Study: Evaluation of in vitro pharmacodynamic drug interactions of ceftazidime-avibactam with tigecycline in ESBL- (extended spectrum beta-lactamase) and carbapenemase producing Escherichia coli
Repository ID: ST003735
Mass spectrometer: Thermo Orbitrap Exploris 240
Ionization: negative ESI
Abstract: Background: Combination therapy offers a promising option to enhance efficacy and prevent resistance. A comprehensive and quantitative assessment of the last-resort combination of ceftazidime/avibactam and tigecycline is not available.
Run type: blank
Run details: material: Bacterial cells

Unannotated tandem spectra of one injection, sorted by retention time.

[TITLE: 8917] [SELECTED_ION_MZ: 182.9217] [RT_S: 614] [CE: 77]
m/z          I(rel)
=========================
83.0252      999
91.9054      40
94.9749      50
114.9202     109
182.9219     225
END

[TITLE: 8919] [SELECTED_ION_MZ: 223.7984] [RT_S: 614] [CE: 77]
m/z          I(rel)
=========================
123.9023     960
125.9000     999
134.8653     20
223.7985     352
END

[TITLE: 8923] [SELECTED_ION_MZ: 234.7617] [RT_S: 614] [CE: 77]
m/z          I(rel)
=========================
59.0141      79
97.9305      49
132.8687     136
134.8656     999
135.9228     38
136.8633     406
143.0153     44
234.7606     79
END

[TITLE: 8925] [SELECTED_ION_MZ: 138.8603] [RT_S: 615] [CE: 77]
m/z          I(rel)
=========================
59.1468      70
70.7214      80
87.1745      74
99.4594      76
138.8602     999
END

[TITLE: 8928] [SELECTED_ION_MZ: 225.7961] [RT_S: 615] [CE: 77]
m/z          I(rel)
=========================
123.9023     272
125.8999     999
127.8975     246
225.7962     240
END

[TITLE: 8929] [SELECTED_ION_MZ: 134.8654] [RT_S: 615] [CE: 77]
m/z          I(rel)
=========================
99.9256      12
134.8656     999
END

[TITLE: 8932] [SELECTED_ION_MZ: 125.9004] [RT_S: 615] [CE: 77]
m/z          I(rel)
=========================
120.8223     19
125.9000     999
END

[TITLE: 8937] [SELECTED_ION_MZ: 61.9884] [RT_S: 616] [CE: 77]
m/z          I(rel)
=========================
45.9935      70
61.9885      999
END

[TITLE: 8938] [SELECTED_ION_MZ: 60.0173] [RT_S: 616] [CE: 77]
m/z          I(rel)
=========================
60.0173      999
END

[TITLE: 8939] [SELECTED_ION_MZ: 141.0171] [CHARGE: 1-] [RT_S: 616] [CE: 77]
m/z          I(rel)
=========================
59.0139      999
END

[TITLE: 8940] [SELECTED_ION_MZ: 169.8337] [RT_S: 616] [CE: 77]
m/z          I(rel)
=========================
132.8684     371
134.8657     999
164.1911     83
169.8348     190
END

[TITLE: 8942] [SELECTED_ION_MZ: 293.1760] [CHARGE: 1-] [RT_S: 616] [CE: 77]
m/z          I(rel)
=========================
65.9193      102
159.1322     109
182.1875     129
212.1523     116
220.1476     499
221.1543     999
236.1059     475
END

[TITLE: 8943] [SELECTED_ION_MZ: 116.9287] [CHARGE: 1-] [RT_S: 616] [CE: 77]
m/z          I(rel)
=========================
50.8667      37
59.0139      78
99.9261      307
116.9286     999
END

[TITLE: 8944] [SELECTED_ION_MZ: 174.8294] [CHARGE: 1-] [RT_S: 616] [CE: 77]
m/z          I(rel)
=========================
40.8931      242
56.3283      257
58.7195      240
65.6447      254
70.6067      266
72.3198      266
174.8285     999
END

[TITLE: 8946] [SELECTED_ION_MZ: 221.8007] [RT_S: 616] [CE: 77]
m/z          I(rel)
=========================
123.9022     999
221.8006     179
END

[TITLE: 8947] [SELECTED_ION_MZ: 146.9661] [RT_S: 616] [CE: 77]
m/z          I(rel)
=========================
45.9935      44
61.9885      999
END

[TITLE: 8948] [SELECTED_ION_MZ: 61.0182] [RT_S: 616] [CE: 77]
m/z          I(rel)
=========================
61.0181      999
END

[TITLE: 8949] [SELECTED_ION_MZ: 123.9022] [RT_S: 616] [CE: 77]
m/z          I(rel)
=========================
47.4327      10
47.6249      10
67.9816      11
123.9023     999
END

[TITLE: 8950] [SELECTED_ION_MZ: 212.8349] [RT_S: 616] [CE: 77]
m/z          I(rel)
=========================
114.9364     999
123.9024     311
207.2073     31
212.8352     96
END

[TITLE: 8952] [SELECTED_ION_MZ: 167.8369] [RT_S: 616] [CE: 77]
m/z          I(rel)
=========================
45.2095      82
47.6600      73
51.5904      73
57.5975      73
77.3917      77
83.7211      83
101.6363     74
132.8681     999
167.8371     132
END

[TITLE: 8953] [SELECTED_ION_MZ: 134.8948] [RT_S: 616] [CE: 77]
m/z          I(rel)
=========================
99.9258      164
134.8942     999
END

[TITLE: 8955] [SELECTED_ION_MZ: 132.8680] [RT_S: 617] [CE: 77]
m/z          I(rel)
=========================
132.8340     5
132.8681     999
132.8954     8
132.9098     5
END

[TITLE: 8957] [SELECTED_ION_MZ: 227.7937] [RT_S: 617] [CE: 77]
m/z          I(rel)
=========================
91.9919      42
125.9000     918
127.8975     999
227.7940     290
END

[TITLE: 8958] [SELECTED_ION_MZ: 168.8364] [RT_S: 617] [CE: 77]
m/z          I(rel)
=========================
62.0236      102
69.0099      106
80.0048      93
168.8366     999
END

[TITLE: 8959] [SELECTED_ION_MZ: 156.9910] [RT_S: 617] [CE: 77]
m/z          I(rel)
=========================
59.0139      999
102.9753     48
112.9229     328
END

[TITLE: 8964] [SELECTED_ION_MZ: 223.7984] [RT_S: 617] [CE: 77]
m/z          I(rel)
=========================
123.9023     999
125.8999     999
223.7985     332
END

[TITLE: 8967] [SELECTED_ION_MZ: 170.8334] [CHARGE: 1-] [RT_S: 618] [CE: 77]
m/z          I(rel)
=========================
95.3311      76
170.8335     999
END

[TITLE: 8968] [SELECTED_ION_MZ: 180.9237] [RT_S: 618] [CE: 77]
m/z          I(rel)
=========================
41.0146      143
59.0141      38
83.0252      999
92.9775      76
93.8728      30
112.9225     82
136.9680     46
176.9026     32
180.9230     233
END

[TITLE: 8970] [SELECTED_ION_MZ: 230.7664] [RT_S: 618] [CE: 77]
m/z          I(rel)
=========================
74.9650      35
132.8680     999
185.7472     40
200.7445     42
227.4341     38
230.7650     59
END

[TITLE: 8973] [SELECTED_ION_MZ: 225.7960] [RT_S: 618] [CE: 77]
m/z          I(rel)
=========================
123.9022     244
125.8999     999
127.8974     235
225.7961     253
END

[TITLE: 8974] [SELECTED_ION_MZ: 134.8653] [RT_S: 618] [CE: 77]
m/z          I(rel)
=========================
99.9262      10
134.8656     999
END

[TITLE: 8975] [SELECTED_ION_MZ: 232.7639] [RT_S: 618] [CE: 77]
m/z          I(rel)
=========================
59.0140      49
132.8681     859
134.8657     999
214.9147     117
232.7641     108
END

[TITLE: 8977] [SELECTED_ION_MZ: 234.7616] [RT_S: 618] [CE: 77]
m/z          I(rel)
=========================
59.0141      200
62.9910      48
108.9680     50
132.8681     187
134.8654     999
136.8629     500
186.1769     65
234.7624     120
END

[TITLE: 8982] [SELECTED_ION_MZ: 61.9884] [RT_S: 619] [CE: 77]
m/z          I(rel)
=========================
45.9935      65
61.9885      999
END

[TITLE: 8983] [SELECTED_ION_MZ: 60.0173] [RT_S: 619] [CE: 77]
m/z          I(rel)
=========================
59.0140      5
60.0173      999
END

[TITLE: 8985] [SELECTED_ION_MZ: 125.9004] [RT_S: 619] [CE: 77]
m/z          I(rel)
=========================
43.1684      15
64.3632      17
89.9748      16
101.2268     15
125.9000     999
END

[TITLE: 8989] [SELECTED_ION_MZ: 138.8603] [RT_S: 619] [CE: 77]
m/z          I(rel)
=========================
47.0588      60
52.0369      61
78.9594      61
138.8605     999
END

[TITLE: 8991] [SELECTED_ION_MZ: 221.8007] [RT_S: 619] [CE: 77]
m/z          I(rel)
=========================
123.9023     999
221.8006     178
END

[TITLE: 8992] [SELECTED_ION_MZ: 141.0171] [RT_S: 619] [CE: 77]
m/z          I(rel)
=========================
59.0139      999
END

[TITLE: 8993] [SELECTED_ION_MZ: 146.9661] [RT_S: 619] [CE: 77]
m/z          I(rel)
=========================
45.9935      39
61.9885      999
END
